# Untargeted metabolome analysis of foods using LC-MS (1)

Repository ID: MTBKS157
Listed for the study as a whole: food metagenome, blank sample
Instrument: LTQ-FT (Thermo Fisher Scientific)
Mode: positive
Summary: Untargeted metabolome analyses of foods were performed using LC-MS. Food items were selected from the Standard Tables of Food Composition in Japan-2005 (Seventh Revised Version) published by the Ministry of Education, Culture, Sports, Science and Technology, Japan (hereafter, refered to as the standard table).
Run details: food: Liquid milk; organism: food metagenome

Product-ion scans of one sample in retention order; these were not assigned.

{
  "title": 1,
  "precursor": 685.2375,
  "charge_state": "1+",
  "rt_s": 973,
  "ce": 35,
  "msms": [[667.009, 999], [665.503, 418], [504.735, 249], [485.964, 84], [396.813, 311], [342.867, 419], [324.936, 627], [306.698, 95], [271.033, 175]]
}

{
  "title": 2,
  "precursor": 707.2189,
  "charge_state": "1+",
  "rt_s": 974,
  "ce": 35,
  "msms": [[365.165, 999]]
}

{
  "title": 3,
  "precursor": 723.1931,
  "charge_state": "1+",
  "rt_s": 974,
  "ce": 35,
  "msms": [[625.549, 130], [381.184, 999]]
}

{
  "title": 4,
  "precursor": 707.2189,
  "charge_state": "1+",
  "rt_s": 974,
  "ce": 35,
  "msms": [[366.141, 713], [365.227, 999]]
}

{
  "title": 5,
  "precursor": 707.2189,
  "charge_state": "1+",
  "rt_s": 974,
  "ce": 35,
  "msms": [[691.119, 999], [673.187, 583], [655.171, 124], [649.276, 166], [547.239, 149], [529.144, 326], [510.942, 216], [367.231, 143], [366.284, 185], [365.268, 311]]
}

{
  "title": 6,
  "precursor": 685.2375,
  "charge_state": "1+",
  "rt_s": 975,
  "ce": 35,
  "msms": [[667.116, 114], [666.053, 39], [648.899, 385], [465.105, 230], [342.924, 999], [324.941, 160]]
}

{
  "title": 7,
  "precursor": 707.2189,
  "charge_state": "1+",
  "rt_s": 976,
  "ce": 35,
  "msms": [[366.289, 997], [365.174, 999]]
}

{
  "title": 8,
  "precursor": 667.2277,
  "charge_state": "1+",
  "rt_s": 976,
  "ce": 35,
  "msms": [[648.975, 999], [569.026, 98], [504.928, 284], [486.866, 878], [343.265, 74], [325.101, 125], [271.093, 60]]
}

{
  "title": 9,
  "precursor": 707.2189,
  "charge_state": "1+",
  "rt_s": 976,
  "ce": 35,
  "msms": [[691.200, 999], [673.195, 419], [649.239, 216], [529.129, 340], [510.943, 167], [493.084, 96], [367.082, 211], [366.213, 206], [365.138, 366], [349.061, 75]]
}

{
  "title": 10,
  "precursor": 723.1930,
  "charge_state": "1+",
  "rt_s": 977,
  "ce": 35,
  "msms": [[708.475, 634], [381.231, 999], [215.562, 287]]
}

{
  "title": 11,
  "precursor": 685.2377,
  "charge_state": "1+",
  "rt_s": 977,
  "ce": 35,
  "msms": [[669.034, 84], [667.075, 999], [666.412, 352], [649.119, 436], [648.433, 466], [612.986, 192], [504.913, 343], [486.928, 353], [342.934, 721], [324.802, 942]]
}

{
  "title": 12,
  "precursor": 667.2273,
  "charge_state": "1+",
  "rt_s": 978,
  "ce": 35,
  "msms": [[648.936, 743], [620.974, 95], [613.253, 264], [546.967, 57], [504.001, 105], [486.843, 999], [384.071, 255], [366.022, 141], [342.994, 63], [250.765, 73]]
}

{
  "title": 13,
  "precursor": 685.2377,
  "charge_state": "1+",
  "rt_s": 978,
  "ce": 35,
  "msms": [[669.127, 999], [574.204, 168], [533.815, 416], [494.657, 344], [342.732, 399]]
}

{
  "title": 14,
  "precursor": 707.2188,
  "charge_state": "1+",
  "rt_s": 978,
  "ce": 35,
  "msms": [[691.031, 999], [673.188, 423], [649.273, 209], [547.047, 123], [529.066, 183], [511.003, 198], [367.293, 197], [366.146, 216], [365.158, 346], [348.965, 106]]
}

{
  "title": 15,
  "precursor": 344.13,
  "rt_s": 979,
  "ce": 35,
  "msms": [[325.810, 999], [290.101, 50], [272.107, 24], [259.153, 26], [181.854, 36], [163.848, 30], [162.915, 111]]
}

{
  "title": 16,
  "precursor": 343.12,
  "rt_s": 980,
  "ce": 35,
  "msms": [[324.928, 999], [324.171, 89], [306.717, 52], [180.886, 41], [180.194, 30], [162.859, 159], [145.033, 21]]
}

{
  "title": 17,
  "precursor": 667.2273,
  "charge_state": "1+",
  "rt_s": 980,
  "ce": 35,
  "msms": [[649.221, 999], [630.736, 31], [504.821, 172], [501.967, 200], [487.034, 212], [343.216, 64]]
}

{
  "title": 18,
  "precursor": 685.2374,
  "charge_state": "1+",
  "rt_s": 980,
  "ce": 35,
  "msms": [[667.894, 532], [650.890, 377], [516.853, 718], [342.935, 999]]
}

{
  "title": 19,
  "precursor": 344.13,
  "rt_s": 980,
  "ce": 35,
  "msms": [[327.167, 30], [326.035, 999], [325.370, 175], [263.233, 55], [164.076, 52], [162.914, 38]]
}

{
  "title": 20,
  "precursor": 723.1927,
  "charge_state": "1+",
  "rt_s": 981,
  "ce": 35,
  "msms": [[577.292, 999], [493.157, 511], [383.430, 458]]
}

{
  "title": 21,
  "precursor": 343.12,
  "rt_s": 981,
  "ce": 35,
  "msms": [[324.880, 999], [162.925, 174]]
}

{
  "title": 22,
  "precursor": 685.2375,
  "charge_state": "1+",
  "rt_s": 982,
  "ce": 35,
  "msms": [[668.896, 105], [668.159, 999], [589.006, 706], [507.106, 203], [486.058, 174], [342.865, 116]]
}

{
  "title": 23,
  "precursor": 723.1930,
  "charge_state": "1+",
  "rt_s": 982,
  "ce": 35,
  "msms": [[383.348, 999]]
}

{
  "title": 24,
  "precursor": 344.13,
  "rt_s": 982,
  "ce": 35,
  "msms": [[325.902, 999], [291.311, 31], [277.229, 41], [266.715, 29], [231.744, 66], [181.880, 25], [180.907, 106], [164.114, 93], [162.893, 130]]
}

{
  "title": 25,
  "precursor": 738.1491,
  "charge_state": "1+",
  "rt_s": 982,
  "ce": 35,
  "msms": [[721.181, 184], [679.110, 95], [619.024, 999], [577.142, 68], [538.670, 75], [529.330, 88], [486.759, 61], [457.233, 199], [456.072, 301], [397.184, 62]]
}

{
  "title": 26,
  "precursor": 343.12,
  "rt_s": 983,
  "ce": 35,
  "msms": [[326.214, 22], [324.847, 999], [307.006, 44], [306.271, 41], [162.826, 110]]
}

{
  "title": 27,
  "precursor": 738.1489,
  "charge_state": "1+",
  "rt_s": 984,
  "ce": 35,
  "msms": [[721.127, 97], [679.379, 74], [619.038, 999], [577.082, 95], [538.491, 250], [529.132, 75], [457.087, 489], [456.126, 452], [398.081, 88], [396.949, 140]]
}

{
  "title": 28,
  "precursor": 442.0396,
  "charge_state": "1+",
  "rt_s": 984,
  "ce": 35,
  "msms": [[395.947, 999], [233.913, 28]]
}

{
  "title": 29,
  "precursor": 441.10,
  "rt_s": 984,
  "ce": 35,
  "msms": [[423.004, 82], [405.056, 199], [395.019, 999], [344.987, 54], [342.841, 416], [335.198, 46], [288.879, 51], [260.871, 71], [231.112, 52], [183.189, 50]]
}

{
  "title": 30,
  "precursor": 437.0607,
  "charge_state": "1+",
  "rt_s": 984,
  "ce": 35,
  "msms": [[419.028, 46], [400.882, 50], [399.065, 120], [396.005, 999], [394.949, 83], [390.177, 26], [352.991, 140], [337.372, 54], [320.369, 46], [281.140, 74]]
}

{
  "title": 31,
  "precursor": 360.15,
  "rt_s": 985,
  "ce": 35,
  "msms": [[342.986, 999], [324.784, 51]]
}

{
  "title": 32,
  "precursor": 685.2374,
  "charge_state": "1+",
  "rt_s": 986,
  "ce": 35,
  "msms": [[668.198, 999], [649.818, 314], [505.911, 888], [505.044, 747], [384.423, 115], [343.148, 676]]
}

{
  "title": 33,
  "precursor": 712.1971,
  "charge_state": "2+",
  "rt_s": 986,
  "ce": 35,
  "msms": [[739.086, 704], [694.273, 135], [693.177, 40], [678.967, 256], [675.855, 170], [619.289, 138], [541.186, 999]]
}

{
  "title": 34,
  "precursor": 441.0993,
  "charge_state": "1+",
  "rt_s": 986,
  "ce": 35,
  "msms": [[424.247, 87], [423.098, 97], [421.160, 71], [405.052, 225], [396.195, 109], [395.095, 213], [343.031, 999], [324.876, 125], [240.204, 112], [189.066, 94]]
}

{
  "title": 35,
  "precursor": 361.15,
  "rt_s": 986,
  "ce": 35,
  "msms": [[353.402, 196], [343.973, 999], [342.931, 37], [332.311, 117], [325.862, 26], [285.294, 26], [272.196, 61]]
}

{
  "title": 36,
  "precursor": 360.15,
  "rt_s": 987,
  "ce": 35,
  "msms": [[342.910, 999], [324.883, 72]]
}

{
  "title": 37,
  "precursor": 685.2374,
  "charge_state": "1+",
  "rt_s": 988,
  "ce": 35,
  "msms": [[667.969, 999], [500.057, 222], [494.012, 215], [487.128, 68], [435.193, 153], [356.948, 156], [343.274, 123], [325.391, 820], [291.918, 292], [177.157, 121]]
}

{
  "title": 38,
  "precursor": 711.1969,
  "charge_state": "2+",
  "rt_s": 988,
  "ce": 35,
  "msms": [[739.072, 804], [737.233, 86], [618.935, 40], [550.228, 36], [541.138, 999], [512.874, 44], [369.843, 151], [342.826, 175], [325.156, 95], [300.942, 49]]
}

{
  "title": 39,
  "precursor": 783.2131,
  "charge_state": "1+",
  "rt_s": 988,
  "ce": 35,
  "msms": [[763.041, 377], [441.059, 999], [387.087, 598], [365.396, 470]]
}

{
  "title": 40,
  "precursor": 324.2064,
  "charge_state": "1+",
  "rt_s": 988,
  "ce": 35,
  "msms": [[268.250, 999], [212.185, 34]]
}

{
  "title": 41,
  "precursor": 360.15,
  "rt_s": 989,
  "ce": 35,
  "msms": [[342.920, 999], [324.857, 93], [306.878, 23]]
}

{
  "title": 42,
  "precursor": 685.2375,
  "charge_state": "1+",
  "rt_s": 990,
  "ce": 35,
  "msms": [[668.073, 865], [667.383, 271], [649.748, 931], [515.505, 999], [505.892, 231], [487.952, 391], [465.025, 322], [430.815, 256], [344.132, 223], [343.361, 517]]
}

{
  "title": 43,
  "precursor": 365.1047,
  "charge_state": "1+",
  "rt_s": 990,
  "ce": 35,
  "msms": [[348.221, 33], [347.261, 999], [329.218, 25], [305.156, 947], [287.300, 27], [245.263, 50], [203.057, 92], [185.019, 31], [142.996, 25]]
}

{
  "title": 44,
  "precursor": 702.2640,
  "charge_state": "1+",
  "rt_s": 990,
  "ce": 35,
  "msms": [[685.666, 324], [570.247, 259], [532.322, 999], [479.259, 367]]
}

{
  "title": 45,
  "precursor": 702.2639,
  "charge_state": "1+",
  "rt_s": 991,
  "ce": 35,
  "msms": [[292.698, 999]]
}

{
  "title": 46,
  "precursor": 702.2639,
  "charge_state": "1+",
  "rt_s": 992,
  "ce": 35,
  "msms": [[611.103, 623], [559.035, 999], [481.174, 931], [266.995, 260]]
}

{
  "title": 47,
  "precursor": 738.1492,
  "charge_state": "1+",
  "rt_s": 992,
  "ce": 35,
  "msms": [[720.240, 79], [701.925, 80], [679.395, 45], [678.588, 113], [619.199, 120], [539.466, 41], [456.070, 999], [438.104, 40], [396.024, 128], [388.726, 32]]
}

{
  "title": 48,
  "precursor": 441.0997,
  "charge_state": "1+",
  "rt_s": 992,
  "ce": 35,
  "msms": [[422.486, 255], [395.051, 999], [387.315, 88], [368.056, 105], [364.941, 44], [343.079, 678], [334.841, 149], [324.949, 313], [305.203, 62], [282.997, 82]]
}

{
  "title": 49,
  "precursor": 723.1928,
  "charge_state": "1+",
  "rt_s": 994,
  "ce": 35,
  "msms": [[552.699, 999], [550.808, 101], [382.242, 159], [381.089, 326]]
}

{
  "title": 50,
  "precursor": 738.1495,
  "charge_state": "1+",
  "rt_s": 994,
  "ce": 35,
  "msms": [[707.805, 29], [702.150, 90], [678.982, 121], [619.442, 38], [618.220, 99], [576.077, 38], [537.182, 32], [456.071, 999], [438.061, 76], [336.250, 27]]
}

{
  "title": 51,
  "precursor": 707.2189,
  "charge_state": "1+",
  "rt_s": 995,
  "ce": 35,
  "msms": [[365.248, 999]]
}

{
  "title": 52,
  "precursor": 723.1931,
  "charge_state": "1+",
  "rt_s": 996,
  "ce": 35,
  "msms": [[521.746, 252], [479.054, 69], [381.131, 999], [375.665, 95]]
}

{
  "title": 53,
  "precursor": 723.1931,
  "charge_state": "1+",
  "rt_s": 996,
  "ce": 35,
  "msms": [[523.099, 999], [382.365, 199], [380.973, 450]]
}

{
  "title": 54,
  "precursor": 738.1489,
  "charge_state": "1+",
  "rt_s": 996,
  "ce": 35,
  "msms": [[720.200, 112], [679.345, 134], [678.054, 39], [619.288, 65], [540.128, 80], [485.553, 20], [456.177, 999], [437.921, 41], [396.086, 125], [331.318, 81]]
}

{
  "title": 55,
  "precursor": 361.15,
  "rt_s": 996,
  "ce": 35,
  "msms": [[353.213, 282], [352.147, 145], [349.281, 43], [343.876, 999], [332.223, 109], [325.772, 145], [281.176, 261], [272.024, 192], [271.130, 218], [190.819, 97]]
}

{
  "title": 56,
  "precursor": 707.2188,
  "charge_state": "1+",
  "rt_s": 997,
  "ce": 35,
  "msms": [[365.135, 999]]
}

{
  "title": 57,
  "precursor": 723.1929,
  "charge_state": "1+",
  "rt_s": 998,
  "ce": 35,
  "msms": [[704.936, 205], [627.880, 67], [381.206, 999]]
}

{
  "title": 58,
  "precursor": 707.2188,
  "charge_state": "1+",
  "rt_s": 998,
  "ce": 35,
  "msms": [[588.200, 23], [366.260, 791], [365.214, 999], [347.216, 39]]
}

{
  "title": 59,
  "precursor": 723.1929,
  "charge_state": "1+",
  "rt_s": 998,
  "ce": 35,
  "msms": [[626.209, 68], [552.655, 498], [526.113, 619], [471.755, 256], [456.552, 256], [381.835, 999], [324.804, 119]]
}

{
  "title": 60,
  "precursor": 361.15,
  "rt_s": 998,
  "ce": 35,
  "msms": [[353.165, 319], [352.186, 250], [344.163, 999], [332.292, 430], [326.230, 35], [321.124, 36], [290.097, 88], [281.167, 283], [272.276, 175], [216.822, 43]]
}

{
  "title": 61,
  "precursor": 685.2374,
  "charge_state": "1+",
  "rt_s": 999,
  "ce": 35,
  "msms": [[666.941, 704], [648.918, 263], [630.947, 36], [504.392, 140], [487.324, 63], [428.792, 23], [342.926, 999], [342.161, 119], [324.999, 313], [306.216, 23]]
}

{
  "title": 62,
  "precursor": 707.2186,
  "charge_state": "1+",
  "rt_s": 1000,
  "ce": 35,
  "msms": [[365.154, 999]]
}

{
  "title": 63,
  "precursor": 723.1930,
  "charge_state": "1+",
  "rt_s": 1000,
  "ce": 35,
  "msms": [[682.119, 149], [647.327, 51], [625.550, 161], [616.375, 89], [463.058, 88], [381.209, 999]]
}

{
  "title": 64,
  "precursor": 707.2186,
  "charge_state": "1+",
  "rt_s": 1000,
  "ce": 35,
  "msms": [[366.108, 804], [365.190, 999]]
}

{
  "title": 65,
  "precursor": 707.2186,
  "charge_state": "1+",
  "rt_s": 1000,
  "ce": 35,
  "msms": [[691.101, 999], [673.103, 583], [649.090, 147], [547.242, 89], [529.207, 219], [511.071, 258], [493.010, 169], [367.243, 172], [366.205, 100], [365.273, 256]]
}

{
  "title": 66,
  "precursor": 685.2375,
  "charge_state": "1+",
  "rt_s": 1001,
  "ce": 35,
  "msms": [[667.402, 168], [666.795, 699], [648.918, 453], [504.990, 366], [487.238, 255], [428.993, 57], [342.893, 999], [325.076, 251], [240.868, 155]]
}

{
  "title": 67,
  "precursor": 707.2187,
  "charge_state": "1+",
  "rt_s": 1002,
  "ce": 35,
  "msms": [[366.272, 999], [365.165, 871]]
}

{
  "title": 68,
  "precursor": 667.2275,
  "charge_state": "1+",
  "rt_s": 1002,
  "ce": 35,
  "msms": [[649.682, 53], [649.008, 999], [505.168, 164], [504.463, 56], [486.924, 601], [366.302, 119], [342.969, 74], [324.927, 215]]
}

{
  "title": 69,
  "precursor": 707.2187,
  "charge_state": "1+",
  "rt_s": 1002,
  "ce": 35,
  "msms": [[691.199, 999], [672.993, 405], [649.250, 88], [528.855, 71], [511.006, 137], [384.913, 72], [367.221, 127], [366.138, 171], [365.201, 200], [348.905, 86]]
}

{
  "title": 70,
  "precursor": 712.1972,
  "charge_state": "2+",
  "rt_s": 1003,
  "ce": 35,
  "msms": [[739.049, 993], [737.707, 124], [684.933, 61], [542.248, 68], [541.047, 999], [529.284, 51], [519.904, 90], [513.418, 63], [370.282, 110], [342.885, 168]]
}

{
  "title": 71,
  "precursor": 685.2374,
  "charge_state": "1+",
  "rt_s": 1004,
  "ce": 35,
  "msms": [[668.457, 83], [666.814, 999], [665.627, 38], [648.965, 642], [504.824, 224], [487.154, 45], [342.919, 737], [336.990, 125], [324.997, 418]]
}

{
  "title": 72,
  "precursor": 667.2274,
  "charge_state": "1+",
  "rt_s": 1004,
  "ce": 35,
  "msms": [[648.915, 999], [648.160, 395], [617.543, 292], [595.094, 127], [504.893, 470], [342.683, 387], [324.955, 669]]
}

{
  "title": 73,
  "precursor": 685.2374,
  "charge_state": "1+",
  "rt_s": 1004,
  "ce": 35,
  "msms": [[650.969, 999], [562.139, 382], [489.152, 692]]
}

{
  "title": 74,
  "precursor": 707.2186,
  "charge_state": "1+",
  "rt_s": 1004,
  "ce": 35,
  "msms": [[691.177, 999], [673.097, 392], [654.962, 88], [649.048, 108], [528.885, 321], [510.978, 165], [493.141, 127], [367.317, 101], [366.440, 166], [365.288, 123]]
}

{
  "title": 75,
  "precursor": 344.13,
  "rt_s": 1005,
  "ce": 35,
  "msms": [[335.773, 55], [327.261, 40], [326.384, 38], [325.768, 999], [289.843, 30], [272.059, 28], [263.186, 48], [180.899, 27], [163.863, 163], [162.970, 131]]
}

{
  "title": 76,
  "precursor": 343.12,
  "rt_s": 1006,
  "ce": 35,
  "msms": [[324.813, 999], [306.796, 45], [180.812, 66], [162.887, 122]]
}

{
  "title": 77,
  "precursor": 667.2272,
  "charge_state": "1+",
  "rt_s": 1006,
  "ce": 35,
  "msms": [[648.935, 747], [450.992, 175], [366.210, 771], [343.336, 999], [325.238, 202], [323.998, 233], [277.144, 146]]
}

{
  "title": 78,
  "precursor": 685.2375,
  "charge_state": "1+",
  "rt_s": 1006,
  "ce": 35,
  "msms": [[589.136, 999]]
}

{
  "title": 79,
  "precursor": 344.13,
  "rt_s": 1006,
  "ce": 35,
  "msms": [[327.365, 31], [325.899, 999], [298.919, 51], [180.559, 98]]
}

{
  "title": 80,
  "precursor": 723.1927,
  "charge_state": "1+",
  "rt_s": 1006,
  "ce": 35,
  "msms": [[694.506, 527], [626.962, 480], [484.816, 302], [455.073, 999], [383.159, 659]]
}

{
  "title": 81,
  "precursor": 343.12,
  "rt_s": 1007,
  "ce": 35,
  "msms": [[324.876, 999], [306.594, 46], [180.549, 127], [162.921, 136], [145.150, 21], [109.348, 38]]
}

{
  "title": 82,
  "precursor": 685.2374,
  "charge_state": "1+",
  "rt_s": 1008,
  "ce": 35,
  "msms": [[343.075, 999]]
}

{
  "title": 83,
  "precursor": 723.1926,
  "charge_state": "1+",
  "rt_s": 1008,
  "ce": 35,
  "msms": [[443.725, 999]]
}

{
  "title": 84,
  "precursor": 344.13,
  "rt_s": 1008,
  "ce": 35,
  "msms": [[326.680, 44], [325.976, 999], [308.343, 60], [306.734, 31], [302.922, 29], [302.006, 36], [291.017, 101], [281.196, 33], [218.216, 24], [164.041, 81]]
}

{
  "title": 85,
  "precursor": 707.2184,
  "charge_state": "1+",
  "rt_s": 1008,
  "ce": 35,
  "msms": [[691.190, 999], [673.202, 540], [649.176, 192], [631.072, 69], [547.056, 84], [528.981, 267], [511.004, 208], [367.205, 238], [366.154, 168], [365.262, 208]]
}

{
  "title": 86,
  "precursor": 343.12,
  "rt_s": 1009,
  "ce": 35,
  "msms": [[324.880, 999], [306.893, 36], [162.812, 190]]
}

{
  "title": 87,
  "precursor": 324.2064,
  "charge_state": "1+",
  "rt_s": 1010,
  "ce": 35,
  "msms": [[268.127, 999], [212.123, 36]]
}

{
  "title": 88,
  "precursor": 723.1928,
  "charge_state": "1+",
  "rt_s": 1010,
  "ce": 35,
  "msms": [[613.157, 191], [473.068, 999], [383.184, 139], [382.429, 323]]
}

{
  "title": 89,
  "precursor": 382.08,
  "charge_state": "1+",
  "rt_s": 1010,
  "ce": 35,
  "msms": [[363.482, 711], [351.831, 999], [302.203, 777], [117.900, 777]]
}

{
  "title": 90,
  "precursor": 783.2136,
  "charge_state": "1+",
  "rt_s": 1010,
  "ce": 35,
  "msms": [[663.211, 999], [439.863, 515], [408.686, 515], [240.167, 300]]
}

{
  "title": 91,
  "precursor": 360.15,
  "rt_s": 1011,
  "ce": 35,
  "msms": [[342.865, 999], [324.898, 90]]
}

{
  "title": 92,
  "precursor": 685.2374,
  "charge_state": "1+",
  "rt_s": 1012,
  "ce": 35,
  "msms": [[668.165, 544], [649.857, 812], [325.661, 999], [265.944, 545]]
}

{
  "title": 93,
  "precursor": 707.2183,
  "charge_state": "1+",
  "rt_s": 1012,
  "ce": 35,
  "msms": [[691.067, 999], [673.120, 497], [654.901, 66], [649.056, 242], [529.025, 263], [510.989, 259], [463.131, 73], [367.213, 320], [366.211, 197], [365.173, 184]]
}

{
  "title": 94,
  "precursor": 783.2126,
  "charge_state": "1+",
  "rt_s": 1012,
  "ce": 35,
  "msms": [[668.417, 572], [440.913, 999], [436.755, 573], [353.359, 335]]
}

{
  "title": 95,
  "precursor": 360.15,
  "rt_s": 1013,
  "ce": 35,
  "msms": [[342.963, 999], [324.832, 93]]
}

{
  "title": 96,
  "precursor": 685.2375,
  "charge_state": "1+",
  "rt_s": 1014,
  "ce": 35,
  "msms": [[669.189, 351], [505.712, 268], [494.169, 187], [487.814, 999], [341.120, 657], [206.082, 969]]
}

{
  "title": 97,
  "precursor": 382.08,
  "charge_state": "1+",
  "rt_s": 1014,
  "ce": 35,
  "msms": [[351.188, 117], [262.083, 199], [240.928, 999], [203.116, 170]]
}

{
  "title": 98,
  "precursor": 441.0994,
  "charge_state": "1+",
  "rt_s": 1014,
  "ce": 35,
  "msms": [[405.244, 188], [395.158, 416], [342.993, 999], [324.665, 44], [163.166, 37]]
}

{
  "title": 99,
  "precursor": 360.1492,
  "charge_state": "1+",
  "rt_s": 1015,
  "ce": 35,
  "msms": [[342.849, 999], [324.781, 137]]
}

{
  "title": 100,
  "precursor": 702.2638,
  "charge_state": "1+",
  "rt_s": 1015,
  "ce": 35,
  "msms": [[685.096, 864], [521.828, 999], [437.261, 395]]
}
